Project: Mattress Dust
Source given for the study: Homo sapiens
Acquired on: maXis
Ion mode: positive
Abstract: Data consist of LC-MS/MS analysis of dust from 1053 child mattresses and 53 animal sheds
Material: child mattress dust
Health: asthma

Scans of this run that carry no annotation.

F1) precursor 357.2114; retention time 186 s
107.047 | 4
117.033 | 8
135.044 | 11
136.045 | 4
145.028 | 18
163.039 | 100
164.041 | 11

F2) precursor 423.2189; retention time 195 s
163.041 | 3
291.031 | 3
293.102 | 4
423.220 | 100

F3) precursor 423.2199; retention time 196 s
423.220 | 100

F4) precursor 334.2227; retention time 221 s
97.103 | 2
107.085 | 1
109.099 | 1
125.097 | 10
126.097 | 2
135.081 | 2
135.114 | 2
171.105 | 1
173.127 | 2
197.118 | 2
199.131 | 9
215.127 | 100
216.131 | 13
217.138 | 6
334.223 | 3

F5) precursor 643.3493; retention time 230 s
643.351 | 100

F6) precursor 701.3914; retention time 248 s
617.143 | 4
701.393 | 100

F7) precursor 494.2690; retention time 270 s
133.086 | 5
491.258 | 7
491.761 | 9
494.269 | 100

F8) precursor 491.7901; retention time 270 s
133.083 | 51
166.090 | 53
177.115 | 100
199.089 | 32
265.171 | 46
277.095 | 35

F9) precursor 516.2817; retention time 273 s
133.086 | 11
144.075 | 9
166.085 | 4
177.113 | 9
188.100 | 4
513.279 | 4
513.776 | 6
514.279 | 6
516.282 | 100

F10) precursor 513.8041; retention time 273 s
133.085 | 82
144.078 | 58
166.086 | 100
177.113 | 80
218.098 | 59
221.138 | 37

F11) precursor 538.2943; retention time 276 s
133.086 | 6
144.076 | 4
538.295 | 100

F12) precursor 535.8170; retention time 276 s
133.086 | 59
144.076 | 100
177.109 | 100
233.068 | 50

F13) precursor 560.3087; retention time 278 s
133.085 | 11
144.075 | 7
166.092 | 4
557.305 | 4
557.789 | 4
560.309 | 100

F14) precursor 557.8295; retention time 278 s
133.085 | 100
166.085 | 36
177.112 | 73
221.137 | 41

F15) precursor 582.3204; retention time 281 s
133.085 | 9
144.074 | 10
166.089 | 9
188.101 | 5
579.807 | 7
582.322 | 100

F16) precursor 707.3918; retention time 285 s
133.088 | 6
437.240 | 6
704.391 | 6
704.894 | 5
707.390 | 100

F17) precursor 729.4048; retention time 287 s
133.087 | 7
166.087 | 5
437.234 | 5
613.339 | 6
726.410 | 9
729.404 | 100

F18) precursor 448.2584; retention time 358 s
99.091 | 5
100.075 | 22
103.055 | 15
104.059 | 2
131.049 | 100
132.051 | 9
170.165 | 3
171.149 | 32
172.152 | 9
188.106 | 7
201.141 | 3
202.122 | 15
203.125 | 4
300.206 | 36
301.208 | 6
302.202 | 2
318.216 | 18
319.221 | 7

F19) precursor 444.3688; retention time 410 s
91.055 | 5
95.085 | 9
97.101 | 3
99.044 | 14
105.070 | 3
107.086 | 3
109.101 | 7
119.087 | 4
123.117 | 4
133.101 | 11
135.116 | 5
137.134 | 3
147.116 | 9
149.133 | 5
159.118 | 3
161.133 | 6
165.163 | 6
167.140 | 2
173.132 | 2
175.148 | 4
181.157 | 3
189.162 | 3
195.138 | 3
203.175 | 4
219.212 | 2
245.227 | 19
246.232 | 3
263.238 | 10
264.237 | 5
307.263 | 100
308.266 | 27
309.272 | 3
323.258 | 3
325.273 | 15
326.274 | 7
444.367 | 44

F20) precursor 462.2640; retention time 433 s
108.080 | 6
109.085 | 4
133.076 | 9
223.123 | 10
224.126 | 5
240.149 | 100
241.152 | 21
248.114 | 5
337.111 | 8
338.118 | 4
355.124 | 9
355.193 | 4
373.135 | 15
391.143 | 28
392.148 | 5
409.155 | 13
462.268 | 9

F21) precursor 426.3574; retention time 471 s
95.084 | 5
107.088 | 3
121.101 | 3
135.114 | 3
145.100 | 4
177.166 | 2
307.262 | 100
308.266 | 32
426.357 | 19

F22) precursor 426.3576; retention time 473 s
95.085 | 10
107.086 | 3
109.102 | 5
121.103 | 5
123.117 | 3
135.116 | 3
137.135 | 2
177.127 | 3
307.263 | 100
308.265 | 23
426.357 | 16

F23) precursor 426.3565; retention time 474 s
95.085 | 10
107.083 | 5
109.099 | 6
307.262 | 100
308.265 | 27
322.312 | 5
426.356 | 14

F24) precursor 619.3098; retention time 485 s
499.366 | 10
617.424 | 50
619.310 | 100

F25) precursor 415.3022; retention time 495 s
114.093 | 5
132.102 | 16
283.255 | 4
309.276 | 21
310.282 | 5
415.303 | 100

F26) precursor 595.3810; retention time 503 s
509.270 | 5
595.380 | 100

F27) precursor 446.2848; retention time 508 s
144.076 | 16
283.262 | 26
284.266 | 15
443.343 | 9
444.332 | 19
446.285 | 100

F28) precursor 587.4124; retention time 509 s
585.878 | 4
587.414 | 100

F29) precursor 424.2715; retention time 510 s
133.085 | 32
309.279 | 92
324.328 | 100
385.178 | 35
424.272 | 56

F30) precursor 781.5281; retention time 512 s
781.527 | 100

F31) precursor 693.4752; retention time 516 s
693.473 | 100

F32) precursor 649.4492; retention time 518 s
649.448 | 100

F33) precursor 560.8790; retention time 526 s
117.091 | 12
131.071 | 12
133.086 | 100
134.088 | 13
144.077 | 47
155.097 | 24
166.088 | 47
177.112 | 73
188.102 | 29
221.138 | 30
287.143 | 19
289.162 | 23
309.186 | 14
333.189 | 53
375.194 | 21
377.215 | 28
413.287 | 12
419.224 | 20
429.277 | 14
481.256 | 13

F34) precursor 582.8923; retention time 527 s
133.085 | 100
144.075 | 62
166.088 | 36
177.112 | 82
221.135 | 41
289.159 | 37
331.171 | 31
333.187 | 53
377.219 | 35
421.244 | 30

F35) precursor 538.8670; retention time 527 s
124.080 | 12
133.087 | 81
134.089 | 14
144.077 | 66
166.088 | 31
177.111 | 100
188.103 | 25
221.136 | 35
289.162 | 26
331.169 | 13
333.190 | 49
334.190 | 15
375.198 | 23
377.214 | 35
378.214 | 15
399.275 | 15
419.226 | 17
443.293 | 16
457.310 | 12

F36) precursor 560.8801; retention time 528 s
102.067 | 20
117.092 | 16
133.085 | 100
144.076 | 72
155.096 | 25
166.088 | 44
177.110 | 83
188.103 | 22
221.136 | 39
232.127 | 18
233.066 | 21
289.160 | 30
331.174 | 18
333.188 | 89
334.193 | 18
371.234 | 21
375.202 | 26
377.214 | 40
421.245 | 25
443.292 | 21
525.294 | 16

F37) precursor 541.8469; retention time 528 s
117.090 | 1
133.086 | 4
144.076 | 2
166.089 | 3
177.112 | 5
188.102 | 1
221.138 | 2
289.161 | 3
333.186 | 3
334.191 | 1
375.194 | 1
377.214 | 4
386.264 | 1
413.288 | 1
419.222 | 1
421.237 | 2
463.256 | 1
539.336 | 1
541.846 | 100

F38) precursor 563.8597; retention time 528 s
133.087 | 5
144.078 | 6
166.089 | 6
177.112 | 6
188.104 | 4
221.137 | 4
333.181 | 6
399.270 | 3
525.277 | 4
561.398 | 32
563.859 | 100

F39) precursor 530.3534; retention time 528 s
131.066 | 21
133.086 | 99
144.075 | 45
155.099 | 31
166.088 | 24
177.112 | 69
178.112 | 21
188.105 | 22
221.142 | 49
266.169 | 25
289.164 | 56
333.189 | 100
375.193 | 44
377.214 | 57
399.277 | 21
421.236 | 27
463.255 | 23
523.264 | 36
525.291 | 20

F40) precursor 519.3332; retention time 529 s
133.085 | 3
144.076 | 4
166.087 | 2
177.112 | 4
188.103 | 2
221.139 | 2
289.161 | 2
333.187 | 3
375.202 | 1
377.215 | 3
399.270 | 1
419.219 | 1
457.311 | 1
481.262 | 1
516.326 | 2
516.826 | 3
517.370 | 7
519.333 | 100
